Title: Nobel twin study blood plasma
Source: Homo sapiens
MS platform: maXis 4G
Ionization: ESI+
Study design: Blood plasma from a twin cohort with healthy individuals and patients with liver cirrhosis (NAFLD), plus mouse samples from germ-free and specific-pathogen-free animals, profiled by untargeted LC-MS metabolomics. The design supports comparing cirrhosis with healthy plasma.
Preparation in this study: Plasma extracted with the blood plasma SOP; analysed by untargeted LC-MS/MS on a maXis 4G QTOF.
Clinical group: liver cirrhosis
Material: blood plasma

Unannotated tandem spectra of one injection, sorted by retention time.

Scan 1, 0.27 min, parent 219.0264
85.0274:100 87.9763:14 90.0563:22 116.0725:16 127.0950:18 128.0414:25 128.0714:20 134.9960:16 159.0658:55 162.0532:28 172.0983:18 175.1420:15 201.1303:15 219.0267:64

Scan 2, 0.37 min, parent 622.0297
245.9320:2 269.9401:3 274.9349:2 287.9449:4 331.9568:5 352.9468:2 393.9702:2 455.9845:3 475.9839:2 477.9883:3 540.0040:12 558.0153:5 559.0220:2 622.0303:100

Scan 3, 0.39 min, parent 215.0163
86.0964:13 142.9808:7 146.0306:11 154.9766:5 168.1070:15 174.9575:11 181.0360:10 215.0156:100

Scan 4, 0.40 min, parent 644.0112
144.0583:9 154.0829:9 203.0523:23 222.8828:10 250.9761:10 282.9980:9 290.9553:8 349.1277:9 362.9449:9 372.9953:11 382.9877:9 424.8816:9 611.8755:9 644.0165:100

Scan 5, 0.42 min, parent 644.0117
203.0531:8 215.0152:7 234.9779:8 239.0503:7 253.0003:10 271.9605:8 292.9529:9 340.9663:8 427.0369:8 455.0699:11 463.9227:11 514.0425:9 608.7980:8 644.0146:100

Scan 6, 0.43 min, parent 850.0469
227.9254:11 227.9619:6 232.9197:8 237.9560:7 245.9330:9 277.9608:6 299.9277:8 319.9349:9 563.9542:10 655.9727:10 676.0293:8 807.9974:100 808.1240:8 809.0018:9

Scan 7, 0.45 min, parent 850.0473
203.0515:12 227.9173:8 228.9137:6 245.9381:17 247.9647:6 342.0376:7 364.9743:5 537.0101:5 563.9831:7 611.9654:6 675.9816:6 808.0021:100 809.0140:11 850.0376:8

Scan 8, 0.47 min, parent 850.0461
203.0680:9 210.0469:5 297.9320:5 299.9247:8 301.1838:5 319.9334:13 331.1314:5 414.0304:7 647.8161:5 675.9794:10 807.6432:6 807.8562:6 808.0020:100 809.0023:18

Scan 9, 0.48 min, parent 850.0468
212.9163:11 227.9289:9 245.9338:13 247.9359:11 319.9275:15 359.9537:11 379.0887:8 675.9767:19 685.8581:8 807.3550:9 808.0020:100 809.0056:33 810.0039:13 850.0569:24

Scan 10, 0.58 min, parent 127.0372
80.9695:7 84.9593:79 90.9072:9 102.9688:11 108.0426:10 127.0360:100

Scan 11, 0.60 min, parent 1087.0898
120.0800:8 121.0896:3 164.0721:3 166.0870:13 203.0498:3 229.9245:6 321.9235:3 677.9776:7 790.0208:5 921.8451:3 922.0134:100 923.0220:16 924.0162:5 925.0045:3

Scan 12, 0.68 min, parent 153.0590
78.9936:47 95.0158:49 95.9730:63 103.9969:76 108.0776:59 109.9570:31 110.0746:66 123.0425:41 125.0596:100 134.9448:76

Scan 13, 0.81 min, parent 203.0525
84.9590:36 99.0363:19 105.9356:18 118.9427:54 136.9507:34 141.9594:28 142.9807:45 159.9697:100 160.9883:45 162.0031:23 163.0033:32 178.9960:16 187.0816:18 203.0561:47

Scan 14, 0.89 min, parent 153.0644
93.0344:19 125.0546:7 127.0836:7 133.9523:7 134.9859:10 135.9451:5 136.0458:12 153.0638:100

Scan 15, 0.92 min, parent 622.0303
229.9199:4 241.9474:3 245.9341:4 246.9155:4 248.9107:3 267.9388:3 270.9862:3 274.9427:4 290.9856:3 349.9619:4 393.9690:4 477.9886:5 540.0067:14 622.0280:100

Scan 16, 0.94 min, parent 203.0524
84.9610:25 97.9702:16 100.9327:17 113.9630:40 118.9455:22 136.9539:45 141.9596:100 145.0639:27 157.9839:13 159.9709:88 163.0316:27 177.9823:19 181.0364:12 203.0501:36

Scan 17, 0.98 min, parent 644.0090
295.0060:8 366.8710:8 374.7526:13 382.9160:14 388.8480:11 406.0077:10 413.8432:8 448.0882:10 463.7300:12 474.8086:13 475.0584:12 554.9966:12 567.0066:16 644.0146:100

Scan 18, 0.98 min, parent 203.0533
84.9594:39 113.9631:17 117.0288:15 118.9404:43 141.9585:100 145.0196:25 159.9703:63 163.0279:18 163.0604:15 177.9754:20 178.9946:23 179.9898:19 181.0385:24 203.0529:24

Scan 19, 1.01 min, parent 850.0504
210.0640:8 227.9268:13 249.8993:11 339.9344:5 358.9232:5 485.4194:6 522.9752:8 563.9679:11 588.9370:7 675.9831:11 735.1984:7 808.0006:100 808.9959:14 850.0483:21

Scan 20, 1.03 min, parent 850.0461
115.0620:6 155.0010:8 173.9938:7 209.0365:7 228.9053:10 247.9378:7 317.9481:8 394.8653:6 411.9409:10 582.3834:9 655.9845:6 678.4614:8 808.0018:100 809.0099:18

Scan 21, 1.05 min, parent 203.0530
84.9584:24 100.9882:15 118.9424:32 119.9437:14 128.9538:20 131.9738:16 136.9520:35 141.9582:96 145.0151:37 145.0665:49 159.9698:100 163.0298:17 184.9699:16 203.0535:70

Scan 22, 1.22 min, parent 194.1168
105.0646:9 106.9892:8 132.9405:7 135.0434:48 148.9807:10 152.9953:6 160.9656:6 162.0888:8 163.0387:9 164.9673:8 173.0465:7 175.0636:9 177.1012:7 194.1187:100

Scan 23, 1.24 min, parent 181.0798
97.9704:17 99.0007:12 99.9493:13 113.9632:43 137.0274:11 137.9571:13 139.0551:11 139.0724:12 141.9599:58 157.9701:17 159.9675:100 162.0910:13 177.9778:27 178.1203:13

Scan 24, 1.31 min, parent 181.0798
86.0992:19 87.0801:21 90.9449:20 96.9705:24 97.9688:32 113.9629:48 118.9398:18 136.0790:18 137.0720:19 141.0524:23 141.9588:93 143.0098:23 159.9710:100 165.0565:18

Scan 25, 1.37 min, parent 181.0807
95.9745:12 99.9474:35 112.9564:19 113.9633:46 123.0405:16 130.9672:12 131.9733:14 139.9608:11 141.9626:72 147.0399:15 156.1421:11 157.9758:20 159.9669:100 164.0364:14

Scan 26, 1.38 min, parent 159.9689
95.0130:26 98.9743:22 99.9428:28 113.9481:26 117.0415:30 128.9564:23 132.0822:100 133.0796:33 138.0108:28 141.0965:17 141.9363:18 142.0503:29 142.0889:26 159.9692:58

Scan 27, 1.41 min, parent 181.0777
78.9976:8 95.9731:6 97.0476:7 97.9662:5 100.9423:7 113.9633:13 123.0410:13 131.9772:8 141.9574:36 159.9693:52 162.0922:9 164.0820:10 177.9832:7 181.0745:100

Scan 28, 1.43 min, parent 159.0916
88.9505:7 97.9683:7 113.0592:7 114.9838:7 118.0576:9 123.0777:8 125.0040:27 129.0565:10 130.9789:7 131.0670:19 132.0821:20 140.0487:8 141.9603:9 159.0931:100

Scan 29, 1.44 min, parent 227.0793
84.9608:22 104.9629:12 113.9266:12 113.9653:11 128.0604:14 128.9517:14 133.0164:16 161.9695:14 178.9731:12 181.9743:14 186.9586:23 209.1468:20 211.0933:17 227.0800:100

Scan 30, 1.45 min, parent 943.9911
137.0605:6 188.0651:6 249.0601:7 367.0795:6 394.4638:6 519.4147:7 538.0296:9 542.0671:7 546.4614:19 554.0053:8 556.0870:7 654.7374:8 765.2704:7 943.9927:100

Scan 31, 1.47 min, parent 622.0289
188.0707:9 205.0940:7 229.9194:4 243.9451:3 245.9343:3 246.9173:3 248.9823:3 269.9324:4 289.9409:6 413.9720:3 455.9827:6 540.0045:15 582.4741:3 622.0276:100

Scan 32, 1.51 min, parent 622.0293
188.0653:3 205.0973:10 227.0829:3 247.9359:3 274.9336:4 287.9449:4 331.9543:4 332.9520:3 393.9662:3 455.9902:6 477.9838:5 540.0055:8 558.0247:3 622.0290:100

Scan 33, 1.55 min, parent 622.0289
210.9188:2 212.9168:2 225.9297:3 228.9122:3 229.9223:2 246.9187:3 247.9308:4 248.9130:3 289.9421:3 309.9503:4 331.9549:5 477.9851:3 540.0087:11 622.0317:100

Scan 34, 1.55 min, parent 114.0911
90.9477:8 114.0916:100

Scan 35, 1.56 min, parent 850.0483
157.9749:5 165.9391:6 228.9218:5 236.9602:11 299.9275:6 373.0127:6 496.5937:7 543.9565:7 588.4588:7 608.8361:5 675.9824:10 808.0071:100 808.9960:17 850.0461:19

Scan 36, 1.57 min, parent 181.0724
97.9690:6 113.9645:10 123.9894:3 124.0478:20 131.9680:3 135.0535:4 137.9908:4 139.9626:3 140.9508:3 140.9952:3 141.9548:7 152.9626:3 159.9702:15 181.0734:100

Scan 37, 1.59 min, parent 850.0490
222.9564:8 233.9846:8 304.9307:8 457.9860:7 541.0209:7 583.9796:7 590.1394:8 621.0459:8 675.9786:9 695.0244:8 807.8045:7 807.9969:100 809.0062:29 814.7519:7

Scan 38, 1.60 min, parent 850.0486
182.9706:7 227.1219:12 228.9099:6 245.9337:13 273.1128:7 320.8518:7 471.9634:8 631.9751:7 638.0908:7 771.7430:7 808.0001:100 808.7618:7 809.0067:14 850.0489:34

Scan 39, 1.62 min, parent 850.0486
175.0392:8 254.9785:6 431.9472:6 473.3691:5 543.9609:6 625.7889:6 638.1509:5 655.2778:5 665.0065:5 675.9860:8 789.0490:5 807.9969:100 808.9985:11 850.0513:17

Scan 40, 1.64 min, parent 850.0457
218.0424:7 227.9248:13 228.9099:7 339.9488:8 411.8409:8 531.6244:8 543.9633:12 637.0595:9 695.9863:14 807.9424:9 808.0068:100 808.9979:15 809.0336:10 850.0455:22

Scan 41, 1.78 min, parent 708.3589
82.9461:14 129.0987:26 157.1000:25 195.0770:21 213.0995:15 248.1278:17 275.0240:19 350.1758:13 355.1694:14 406.7181:15 411.9586:15 682.5895:16 705.7457:13 708.3601:100

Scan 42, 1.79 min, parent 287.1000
112.0846:6 120.0813:11 162.1122:7 166.0889:13 174.9919:8 184.9665:10 192.1151:6 203.0315:6 209.0446:10 217.0375:7 228.8560:7 244.9630:8 270.0697:6 287.1017:100

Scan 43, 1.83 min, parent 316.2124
102.0906:100 110.0686:9 110.0954:11 123.1194:15 131.9375:9 149.1141:10 158.9957:9 171.1001:60 201.1133:10 224.1064:19 246.0845:11 275.0170:13 279.1072:11 316.2157:63

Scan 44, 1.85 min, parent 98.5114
78.0004:14 87.0044:25 96.0092:100

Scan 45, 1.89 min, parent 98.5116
77.9981:37 87.0035:100 89.0497:17 96.0106:44

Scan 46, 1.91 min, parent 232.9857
84.9628:20 86.9634:14 125.9831:13 131.9320:16 143.9988:16 153.0257:41 163.0267:13 168.9447:14 173.1170:14 187.0200:13 192.9401:12 202.0685:15 205.0392:12 232.9849:100

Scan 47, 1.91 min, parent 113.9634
90.9473:13 94.5242:8 113.9639:100

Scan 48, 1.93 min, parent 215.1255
89.9463:12 93.0696:9 100.9904:10 127.9961:6 131.9712:11 137.0555:8 146.0643:9 149.9288:9 177.0555:16 188.9780:8 193.0016:7 196.1217:6 210.0249:7 215.1263:100

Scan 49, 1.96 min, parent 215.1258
85.0675:16 100.9892:4 105.9527:14 125.9622:18 130.9989:23 131.9287:14 137.0957:19 145.0159:8 155.0009:16 176.9941:15 187.0570:9 199.0937:8 215.1292:100

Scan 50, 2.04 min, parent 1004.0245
148.0453:11 210.9946:11 213.0911:10 421.9001:12 431.9966:10 458.9913:10 638.9562:12 696.8090:12 730.6840:11 786.0107:11 943.9924:100 945.0206:12 994.8080:10 996.9608:13

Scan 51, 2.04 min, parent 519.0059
92.0599:17 192.8591:19 260.0558:16 344.8105:16 422.1289:18 435.9849:14 453.9617:18 475.2612:28 498.4970:100 506.9614:16 507.5021:53 507.9955:15 513.2695:14 516.2803:24

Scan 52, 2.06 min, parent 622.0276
139.0975:3 205.9852:3 212.9132:3 229.9244:3 245.9363:4 246.9158:3 248.9754:3 289.9438:4 393.9695:7 413.9796:7 455.9865:3 540.0059:12 609.4623:3 622.0294:100

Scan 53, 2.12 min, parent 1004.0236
316.9467:8 317.1292:9 385.4264:7 543.5170:9 620.9630:7 654.3065:10 741.4905:10 752.3145:7 780.9982:8 824.2810:8 875.3607:9 943.9880:100 944.9543:9 945.0131:16

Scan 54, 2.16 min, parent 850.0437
139.0264:7 169.0806:7 228.9124:9 238.9520:9 291.9410:10 316.0100:7 416.9421:8 554.7405:8 655.9604:7 701.1124:8 807.8782:7 807.9307:11 807.9987:100 809.0056:23

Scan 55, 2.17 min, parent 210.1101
82.9438:6 86.0955:7 99.0012:6 143.9645:7 145.0060:6 155.1474:9 166.9999:6 168.9505:9 184.0103:7 185.0230:8 191.0721:8 194.1273:6 208.0864:5 210.1123:100

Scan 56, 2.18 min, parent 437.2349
84.0783:8 86.0951:9 129.1022:30 251.1519:11 263.1509:18 300.1440:10 328.9579:11 387.1539:12 394.2479:12 413.2312:9 417.3553:9 435.1317:10 435.1693:16 437.2317:100

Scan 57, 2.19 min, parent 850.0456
147.0048:11 245.9386:9 248.9170:11 258.1441:11 319.9310:10 339.9412:9 431.9480:10 617.1212:10 675.9778:9 725.0868:9 753.3976:9 808.0021:100 809.0193:9 850.0473:35

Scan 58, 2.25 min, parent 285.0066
117.0584:27 143.0724:12 164.0675:10 169.0544:11 223.9685:26 225.9680:72 238.9986:11 265.9797:22 266.9739:12 267.9810:100 268.9886:26 283.1467:11 283.2641:15 285.0040:15

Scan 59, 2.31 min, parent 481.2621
86.0965:9 211.0070:7 212.0561:8 301.1145:8 348.8953:12 353.0608:12 361.4041:12 377.1012:8 417.9123:11 418.5139:8 439.0099:10 463.2227:8 469.3277:9 481.2573:100

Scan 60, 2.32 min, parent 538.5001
111.0732:19 145.0645:18 197.0814:24 305.9768:27 345.1451:21 347.9884:22 348.8790:17 427.0002:25 429.0747:24 440.0327:17 498.4883:36 507.5007:100 516.7748:17 528.5009:36

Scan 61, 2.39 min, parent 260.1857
80.9493:5 85.0277:37 86.0315:4 89.0583:4 141.0239:4 164.9893:4 184.0811:4 185.9829:4 201.0898:5 202.1163:6 206.1434:4 235.9959:6 243.1170:5 260.1829:100

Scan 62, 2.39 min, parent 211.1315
108.9867:46 125.9898:13 126.9481:10 127.0325:12 130.9643:11 143.9999:13 151.0252:12 153.0242:15 155.0718:21 165.1319:10 177.0103:11 200.0242:14 200.9133:13 211.1302:100

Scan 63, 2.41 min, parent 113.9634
90.9404:9 95.9234:6 113.9629:100

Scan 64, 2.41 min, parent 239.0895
81.0705:12 132.9830:9 141.9581:19 144.8520:12 159.9718:14 165.1320:10 172.9928:17 204.8796:10 211.9401:12 213.0761:13 214.9366:12 221.0409:12 237.0148:9 239.0888:100

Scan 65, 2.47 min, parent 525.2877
187.0264:79 196.9093:69 228.9126:100 244.9349:73 351.1426:67 370.9675:71 391.1797:69 419.0458:94 423.0822:77 449.4415:71 469.0059:85 485.0921:69 499.5027:67 522.3046:100

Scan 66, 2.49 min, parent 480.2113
188.9589:18 195.0937:17 198.0848:17 198.1209:16 220.9846:18 225.0686:19 285.1334:23 286.1332:24 289.0973:19 346.0895:21 357.1538:38 385.1533:27 399.8537:19 480.2141:100

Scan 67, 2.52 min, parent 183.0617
84.9584:12 85.0413:11 94.0152:24 97.9662:31 99.0034:15 113.9624:23 123.0422:13 132.9611:15 133.0992:15 140.9709:19 141.9599:34 159.9692:100 181.0676:22 183.0635:25

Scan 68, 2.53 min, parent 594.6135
84.0827:25 86.0945:32 129.1064:44 137.0770:21 240.1352:20 280.1687:20 339.2166:23 359.1938:31 415.1674:32 453.4417:20 484.2248:25 505.7437:21 590.2797:20 594.6126:100

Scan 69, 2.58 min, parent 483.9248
86.0954:100 87.1017:24 110.0719:16 132.0773:13 132.1018:62 159.0903:64 205.1042:13 212.1448:14 234.1222:12 330.9845:14 395.2118:15 396.8618:16 416.2070:13 458.2341:13

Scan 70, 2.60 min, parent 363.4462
86.0951:100 132.1028:13 159.0912:61 160.9632:9 182.1648:9 239.1126:14 281.9171:8 296.8471:10 299.1023:12 300.6845:13 309.1845:9 322.3262:10 327.1255:10 349.8417:9

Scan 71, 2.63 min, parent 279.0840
148.9860:10 176.9826:11 184.9141:12 201.0466:11 202.0525:17 202.1162:18 215.0067:11 217.0835:11 229.9903:10 232.1200:10 233.9837:12 261.0818:9 277.0385:18 279.0865:100

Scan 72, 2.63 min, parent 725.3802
142.0843:22 194.1066:21 244.1156:26 312.1887:22 356.2470:29 373.9331:28 435.2450:63 470.1010:22 590.3218:31 598.4855:23 660.0175:21 691.1735:29 705.3083:23 725.3866:100

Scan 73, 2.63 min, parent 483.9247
86.0950:100 130.0637:13 132.0997:82 157.1046:14 159.0938:56 160.0937:9 167.0936:12 240.1115:9 245.1899:25 302.1750:9 380.2017:10 395.2076:11 401.2463:10 479.2564:8

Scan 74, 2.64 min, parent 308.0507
125.0125:22 140.0234:13 141.0096:17 143.0091:12 152.0270:39 153.0184:6 161.0133:6 169.0047:34 170.0363:18 171.0042:19 183.9691:6 198.0299:86 200.0292:31 308.0523:100

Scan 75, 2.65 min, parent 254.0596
81.0697:19 95.0163:20 105.0312:19 131.0041:20 150.0520:21 156.0125:20 157.0211:45 179.0610:24 181.9524:29 188.0797:30 234.9326:17 235.1187:30 242.0607:27 254.0635:100

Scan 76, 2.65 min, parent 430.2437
123.1153:32 159.0636:11 199.9357:11 207.9327:13 216.1231:68 217.1232:25 222.9140:12 226.0705:11 233.0508:15 251.0567:12 298.2054:20 303.9940:12 335.1269:15 430.2495:100

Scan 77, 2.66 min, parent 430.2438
123.1139:9 156.0652:8 159.0620:5 216.1222:64 217.1260:20 224.9335:5 238.9767:5 242.0520:6 242.1550:6 256.9656:7 327.2920:7 328.1266:6 343.0603:8 430.2451:100

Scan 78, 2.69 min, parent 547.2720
84.0804:18 102.0530:18 104.0528:15 129.1011:100 213.0866:16 226.1196:18 244.1273:15 433.2586:14 538.5120:23 542.5249:28 542.7643:39 543.0210:26 543.2683:36 543.5219:22

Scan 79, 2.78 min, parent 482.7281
86.0960:52 110.0696:47 130.0603:25 170.0580:15 198.0735:15 226.1984:17 267.1651:16 286.0917:15 291.0632:20 307.1093:17 369.6653:19 439.2342:15 451.1675:17 482.7257:100

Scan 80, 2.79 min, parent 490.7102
88.1059:7 89.9227:7 110.0732:12 179.0137:10 307.0752:8 349.0160:7 382.7019:7 407.9378:9 408.1024:7 419.1622:8 434.1637:6 434.6671:7 482.2135:6 490.7099:100

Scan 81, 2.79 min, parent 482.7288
86.0965:36 140.0801:13 192.0757:14 251.0538:15 257.1846:13 301.3638:17 313.1445:17 326.6797:13 340.0442:16 343.0052:19 418.0356:14 428.1421:13 473.4521:13 482.7298:100

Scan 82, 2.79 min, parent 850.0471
227.9248:8 471.9569:6 537.2830:6 543.9601:7 566.5451:6 675.9802:9 704.0337:6 802.1299:7 802.1892:7 808.0031:100 809.0089:11 810.0107:12 820.2112:9 845.7691:10

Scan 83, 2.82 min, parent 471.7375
86.0952:100 110.0705:14 129.1011:8 132.1035:48 158.0936:9 277.0284:9 296.1494:20 324.1466:11 350.1121:9 397.1645:9 397.6880:12 406.1872:8 446.1706:9 469.2316:11

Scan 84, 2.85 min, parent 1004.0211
166.0908:6 366.8744:7 480.8264:7 505.0354:6 591.7139:8 600.0113:7 694.8651:7 790.9469:6 870.3599:6 879.7294:7 922.0202:8 943.9983:100 944.9890:16 1001.2834:10

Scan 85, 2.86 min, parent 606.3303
86.0948:12 138.0841:7 159.0920:21 173.1292:8 225.1706:16 361.6936:9 391.2190:9 405.2045:8 407.2444:9 484.2334:8 531.7764:7 540.7827:7 565.3427:7 606.3322:100

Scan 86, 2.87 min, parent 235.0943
97.1022:16 116.9426:20 134.8893:15 158.1171:19 161.0577:25 165.0016:17 175.0208:17 177.1068:19 193.1261:16 193.9792:15 204.1243:21 209.1015:24 212.0096:22 235.0923:100

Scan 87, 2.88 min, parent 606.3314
86.0968:13 159.0903:20 160.0945:19 206.1312:9 221.0082:9 233.1093:9 407.2564:9 408.2535:9 415.1131:9 466.2441:12 531.7760:10 532.2875:9 596.7347:9 606.3284:100

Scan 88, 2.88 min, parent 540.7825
110.0718:22 157.1359:14 195.0853:13 249.0596:18 341.2314:13 395.6833:20 443.0069:18 498.4951:58 498.9960:23 507.4970:100 508.4934:16 518.5098:17 526.5534:14 538.2350:19

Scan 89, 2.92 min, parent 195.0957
83.9727:20 86.9397:30 101.0595:26 125.0032:32 135.0415:60 138.0669:47 145.0290:22 150.0929:19 153.0238:32 159.1187:27 177.0187:35 178.1582:26 188.9641:25 195.0970:100

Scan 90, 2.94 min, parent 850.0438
129.1040:13 212.9148:14 266.9345:17 289.1431:9 319.9293:18 501.2545:11 598.8074:22 657.8447:15 668.0177:10 675.9770:10 792.7836:12 807.9288:11 808.0038:100 808.9901:18

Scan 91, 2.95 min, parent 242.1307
95.0874:8 115.0596:9 141.0944:7 151.0309:7 153.0305:10 161.0093:8 163.1106:8 168.0581:100 170.0543:20 179.0165:7 183.1137:11 186.0668:35 227.0839:9 242.1315:76
